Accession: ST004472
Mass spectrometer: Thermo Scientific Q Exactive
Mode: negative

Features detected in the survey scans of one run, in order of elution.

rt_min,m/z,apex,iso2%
15.16,550.949,6.2e5,-
15.16,368.976,6.2e5,-
15.16,598.954,2.3e5,-
15.16,428.067,2.0e5,-
15.16,265.016,1.8e5,-
15.16,365.030,1.8e5,-
15.16,186.038,1.6e5,-
15.17,389.290,7.1e5,-
15.17,468.945,6.6e5,-
15.17,201.020,6.0e5,-
15.17,225.994,4.0e5,-
15.17,242.965,3.6e5,-
15.17,228.118,1.8e5,-
15.17,303.033,1.4e5,-
15.17,267.090,2.9e5,-
15.17,631.955,1.5e5,-
15.18,390.000,4.9e5,-
15.18,386.942,3.8e5,-
15.18,278.986,3.0e5,-
15.18,462.937,2.9e5,-
15.18,215.015,2.7e5,-
15.18,484.919,2.4e5,-
15.18,426.960,1.8e5,-
15.18,247.984,1.6e5,-
15.18,591.948,1.4e5,-
15.18,510.071,1.4e5,-
15.18,217.012,1.3e5,-
15.18,576.973,1.3e5,-
15.18,197.048,5.3e5,-
15.19,223.123,3.2e5,-
15.19,101.060,3.1e5,-
15.19,549.951,2.0e5,-
15.19,222.034,1.3e5,-
15.19,122.022,5.2e5,-
15.19,265.074,3.5e5,-
15.19,527.970,3.3e5,-
15.19,352.212,3.0e5,-
15.19,165.050,1.7e5,-
15.19,316.059,1.6e5,-
15.19,235.181,1.5e5,-
15.19,258.047,1.4e5,-
15.19,352.945,1.3e5,-
15.20,380.934,4.2e5,-
15.20,166.983,3.8e5,-
15.20,286.973,3.8e5,-
15.20,137.027,3.0e5,-
15.20,222.030,3.0e5,-
15.20,76.970,2.9e5,-
15.20,304.939,2.5e5,-
15.20,101.006,2.3e5,-
15.20,117.001,2.2e5,-
15.20,424.898,2.2e5,-
15.20,318.068,2.0e5,-
15.20,130.060,2.0e5,-
15.20,506.900,1.9e5,-
15.20,244.113,1.6e5,-
15.20,281.052,1.3e5,-
15.20,120.016,1.0e6,-
15.20,180.037,7.8e5,-
15.20,239.039,1.4e5,-
15.20,227.005,1.3e5,-
15.20,140.009,1.3e5,-
15.20,160.962,1.3e5,-
15.21,236.065,6.8e5,-
15.21,450.979,4.6e5,-
15.21,402.916,2.5e5,-
15.21,260.892,2.4e5,-
15.21,418.325,1.3e5,-
15.21,137.027,2.5e5,-
15.21,85.999,1.8e5,-
15.22,283.029,2.2e5,-
15.22,180.977,1.7e5,-
15.22,135.045,2.1e5,-
15.22,185.076,1.9e5,-
15.22,95.025,1.5e5,-
15.23,96.939,2.8e5,-
15.23,276.949,1.6e5,-
15.23,93.046,1.4e5,-
15.23,97.000,3.0e5,-
15.23,171.139,2.7e5,-
15.24,74.024,1.3e5,-
15.24,196.994,8.0e5,-
15.24,118.051,2.4e5,-
15.24,101.024,2.2e5,-
15.24,92.034,2.1e5,-
15.24,147.068,2.0e5,-
15.25,134.047,1.0e6,-
15.25,73.029,6.7e5,-
15.25,342.895,2.7e5,-
15.25,328.058,1.4e5,-
15.25,98.974,2.1e5,-
15.26,96.939,3.1e5,-
15.26,104.035,1.9e5,-
15.26,238.910,1.7e5,-
15.27,116.071,7.1e5,-
15.27,320.913,2.4e5,-
15.27,390.294,1.8e5,-
15.27,262.955,1.3e5,-
15.28,224.165,5.3e5,-
15.28,118.041,2.7e5,-
15.28,179.976,2.6e5,-
15.28,82.003,2.1e5,-
15.28,305.196,1.7e5,-
15.28,240.947,1.3e5,-
15.28,118.969,2.1e5,-
15.28,258.986,1.7e5,-
15.29,204.970,3.8e5,-
15.29,97.001,2.9e5,-
15.29,96.939,3.5e5,-
15.30,178.896,1.3e5,-
15.30,78.936,1.3e5,-
15.31,116.071,7.6e5,-
15.31,96.938,2.8e5,-
15.31,186.103,1.4e5,-
15.31,305.193,1.4e5,-
15.32,98.974,2.0e5,-
15.32,78.981,1.3e5,-
15.32,298.931,6.5e5,-
15.32,97.000,3.4e5,-
15.32,223.126,2.9e5,-
15.33,222.915,2.3e5,-
15.35,73.029,5.3e5,-
15.35,119.976,1.5e5,-
15.35,101.981,3.2e5,-
15.36,168.043,2.9e5,-
15.36,242.080,4.8e5,-
15.36,87.045,2.4e5,-
15.37,73.029,5.0e5,-
15.37,116.972,4.9e5,-
15.37,98.974,2.3e5,-
15.37,278.000,1.9e5,-
15.37,132.923,1.3e5,-
15.38,83.025,6.0e5,-
15.38,115.920,1.6e5,-
15.38,232.979,1.4e5,-
15.38,239.039,1.3e5,-
15.38,236.952,7.5e5,-
15.38,154.947,3.4e5,-
15.38,235.953,2.1e5,-
15.38,156.997,1.7e5,-
15.39,76.970,2.7e5,-
15.39,633.126,1.6e5,-
15.39,96.938,3.1e5,-
15.39,142.075,1.3e5,-
15.40,172.958,6.1e5,-
15.40,223.124,1.7e5,-
15.40,129.092,1.6e5,-
15.41,89.024,4.4e5,-
15.41,194.905,8.1e5,-
15.41,158.939,6.4e5,-
15.41,176.983,5.3e5,-
15.41,117.928,4.4e5,-
15.42,76.970,2.6e5,-
15.42,114.934,2.1e5,-
15.42,118.927,1.3e5,-
15.42,305.068,3.2e5,-
15.43,99.926,2.3e5,-
15.43,138.020,3.8e5,-
15.43,195.905,1.3e5,-
15.44,98.974,2.2e5,-
15.47,101.061,3.0e5,-
15.48,96.939,3.6e5,-
15.48,78.936,1.3e5,-
15.49,143.107,3.3e5,-
15.49,76.970,2.2e5,-
15.50,78.981,1.3e5,-
15.51,85.999,4.9e5,-
15.52,141.068,6.0e5,-
15.53,283.264,1.8e5,-
15.53,255.233,3.5e5,-
15.53,263.475,1.8e5,-
15.53,78.936,1.3e5,-
15.55,89.024,4.3e5,-
15.55,115.076,2.8e5,-
15.55,97.000,3.7e5,-
15.55,78.981,1.4e5,-
15.58,98.025,2.2e5,-
15.59,89.024,4.3e5,-
15.60,138.020,3.8e5,-
15.61,199.170,1.9e5,-
15.62,76.970,2.1e5,-
15.65,89.024,4.5e5,-
15.65,105.989,9.5e5,-
15.65,118.041,1.9e5,-
15.66,138.020,4.0e5,-
15.67,89.024,4.2e5,-
15.68,73.029,5.6e5,-
15.71,97.000,3.6e5,-
15.71,147.067,1.5e5,-
15.71,78.981,1.3e5,-
15.71,138.020,4.1e5,-
15.73,281.107,9.4e5,-
15.73,96.939,3.7e5,-
15.75,96.939,3.6e5,-
15.77,116.972,1.7e5,-
15.77,264.100,1.6e5,-
15.77,156.997,1.3e5,-
15.78,96.939,3.7e5,-
15.79,138.020,3.9e5,-
15.79,96.999,3.1e5,-
15.80,141.069,9.5e5,-
15.80,116.972,1.5e5,-
15.82,138.020,3.8e5,-
15.84,78.981,1.3e5,-
15.88,293.176,6.5e5,-
15.88,156.998,1.3e5,-
15.89,140.963,1.0e6,-
15.91,320.047,1.3e5,-
15.94,78.937,1.3e5,-
15.95,278.000,2.3e5,-
15.95,294.179,1.3e5,-
15.97,96.939,3.6e5,-
16.00,141.070,8.0e5,-
16.00,92.975,2.5e5,-
16.00,97.000,3.7e5,-
16.01,115.003,2.7e5,-
16.02,141.072,1.5e5,-
16.03,140.963,7.6e5,-
16.03,140.962,5.9e5,-
16.03,426.022,3.2e5,-
16.05,97.000,3.6e5,-
16.07,97.000,3.6e5,-
16.07,306.076,4.8e5,-
16.08,96.939,3.7e5,-
16.08,78.937,1.4e5,-
16.08,101.061,2.2e5,-
16.10,101.024,2.7e5,-
16.11,92.975,2.6e5,-
16.13,141.072,1.6e5,-
16.15,97.000,4.1e5,-
16.15,78.981,1.5e5,-
16.16,235.953,1.6e5,-
16.16,611.144,4.6e5,-
16.16,96.938,4.5e5,-
16.17,482.961,1.4e5,-
16.17,505.988,1.0e6,-
16.18,141.071,5.7e5,-
16.18,92.975,2.5e5,-
16.18,115.003,3.6e5,-
16.20,134.894,2.8e5,-
16.20,506.991,1.4e5,-
16.22,141.070,5.6e5,-
16.22,117.019,1.3e5,-
16.23,140.962,5.3e5,-
16.23,78.936,1.8e5,-
16.24,96.938,4.8e5,-
16.25,203.023,2.5e5,-
16.26,114.936,1.3e5,-
16.27,166.014,1.7e5,-
16.27,521.982,1.8e5,-
16.29,195.051,2.5e5,-
16.29,217.003,1.5e5,-
16.30,140.964,5.0e5,-
16.30,115.003,3.6e5,-
16.30,78.937,2.1e5,-
16.30,456.846,1.4e5,-
16.31,96.939,5.7e5,-
16.32,190.933,3.8e5,-
16.32,87.009,3.5e5,-
16.32,101.061,2.1e5,-
16.32,191.103,4.0e5,-
16.32,198.917,3.4e5,-
16.32,147.030,2.2e5,-
16.32,78.981,2.1e5,-
16.33,173.009,3.5e5,-
16.33,96.939,5.5e5,-
16.34,140.962,3.3e5,-
16.34,92.975,2.7e5,-
16.34,85.029,2.1e5,-
16.35,80.963,1.4e5,-
16.36,98.974,3.4e5,-
16.36,101.024,3.0e5,-
16.37,336.887,3.0e5,-
16.38,140.962,3.9e5,-
16.38,159.965,2.0e5,-
16.38,202.025,1.9e5,-
16.39,129.019,2.6e5,-
16.39,87.009,3.3e5,-
16.44,96.939,5.7e5,-
16.44,115.003,2.6e5,-
16.45,196.894,3.3e5,-
16.45,147.030,2.1e5,-
16.46,129.055,2.4e5,-
16.46,158.925,1.5e5,-
16.47,97.000,5.7e5,-
16.48,292.923,3.2e5,-
16.49,96.999,5.6e5,-
16.49,141.071,3.6e5,-
16.51,96.939,5.6e5,-
16.51,314.905,4.5e5,-
16.51,115.003,2.7e5,-
16.51,434.864,1.9e5,-
16.52,412.882,2.1e5,-
16.52,141.071,3.3e5,-
16.52,78.981,1.9e5,-
16.53,97.000,5.4e5,-
16.54,92.975,2.9e5,-
16.55,87.009,3.1e5,-
16.58,96.938,2.5e5,-
16.58,76.970,1.7e5,-
16.58,190.936,3.7e5,-
16.59,96.939,5.4e5,-
16.59,87.009,3.1e5,-
16.60,191.105,3.7e5,-
16.60,140.962,2.4e5,-
16.61,105.038,5.7e5,-
16.63,96.999,1.9e5,-
16.63,78.936,1.8e5,-
16.65,87.009,2.7e5,-
16.66,97.001,4.3e5,-
16.66,141.071,2.6e5,-
16.67,115.076,1.9e5,-
16.67,78.936,1.6e5,-
16.67,92.975,2.8e5,-
16.68,96.999,4.0e5,-
16.69,78.936,1.5e5,-
16.72,97.000,4.2e5,-
16.72,141.069,2.7e5,-
16.72,101.061,2.1e5,-
16.72,191.103,3.3e5,-
16.72,78.981,1.5e5,-
16.73,141.071,2.8e5,-
16.74,191.106,2.8e5,-
16.74,78.982,1.3e5,-
16.74,96.939,4.2e5,-
16.74,190.936,3.4e5,-
16.74,87.009,3.0e5,-
16.74,140.964,2.7e5,-
16.74,78.936,1.5e5,-
16.76,141.070,2.6e5,-
16.76,140.962,2.4e5,-
16.76,115.003,1.8e5,-
16.76,78.981,1.4e5,-
16.77,92.975,2.5e5,-
16.77,141.071,2.5e5,-
16.79,115.003,2.0e5,-
16.79,156.998,1.5e5,-
16.80,85.999,3.1e5,-
16.80,190.933,3.1e5,-
16.82,132.086,2.0e5,-
16.82,96.999,3.8e5,-
16.83,96.939,3.7e5,-
16.84,92.975,2.5e5,-
16.86,134.894,2.8e5,-
16.86,213.085,1.5e5,-
16.87,191.101,1.9e5,-
16.88,191.103,3.4e5,-
16.88,190.938,1.8e5,-
16.89,87.009,3.0e5,-
16.89,141.070,2.5e5,-
16.90,97.000,3.5e5,-
16.94,115.003,1.9e5,-
16.98,191.106,3.0e5,-
17.00,115.076,2.0e5,-
17.00,97.000,3.2e5,-
17.00,92.975,2.3e5,-
17.02,154.947,1.7e5,-
17.04,96.999,2.2e5,-
17.08,294.993,1.8e5,-
17.08,87.009,2.9e5,-
17.08,156.998,1.6e5,-
17.09,136.991,1.4e5,-
17.09,190.938,1.4e5,-
17.11,156.001,2.8e5,-
17.11,96.999,2.4e5,-
17.12,143.107,2.8e5,-
17.14,96.939,2.9e5,-
17.15,191.104,2.9e5,-
17.15,141.071,2.2e5,-
17.15,156.998,1.8e5,-
17.16,191.101,1.7e5,-
17.18,154.947,1.8e5,-
17.18,115.003,2.1e5,-
17.18,141.070,2.1e5,-
17.19,96.938,2.7e5,-
17.19,190.934,2.4e5,-
17.19,140.962,2.0e5,-
17.20,146.966,2.4e5,-
17.20,122.033,1.7e5,-
17.22,191.105,2.3e5,-
17.23,92.975,2.4e5,-
17.23,141.070,2.0e5,-
17.23,145.153,1.6e5,-
17.24,146.966,2.9e5,-
17.24,96.938,2.6e5,-
17.24,96.999,2.5e5,-
17.24,190.934,2.0e5,-
17.24,140.962,1.9e5,-
17.24,156.005,1.3e5,-
17.25,191.105,1.9e5,-
17.25,145.154,1.9e5,-
17.27,96.938,2.6e5,-
17.27,96.999,1.9e5,-
17.27,140.962,1.9e5,-
17.27,145.041,1.9e5,-
17.27,190.934,1.8e5,-
17.27,191.102,1.6e5,-
17.27,145.153,1.6e5,-
17.30,101.061,2.2e5,-
17.32,141.071,1.9e5,-
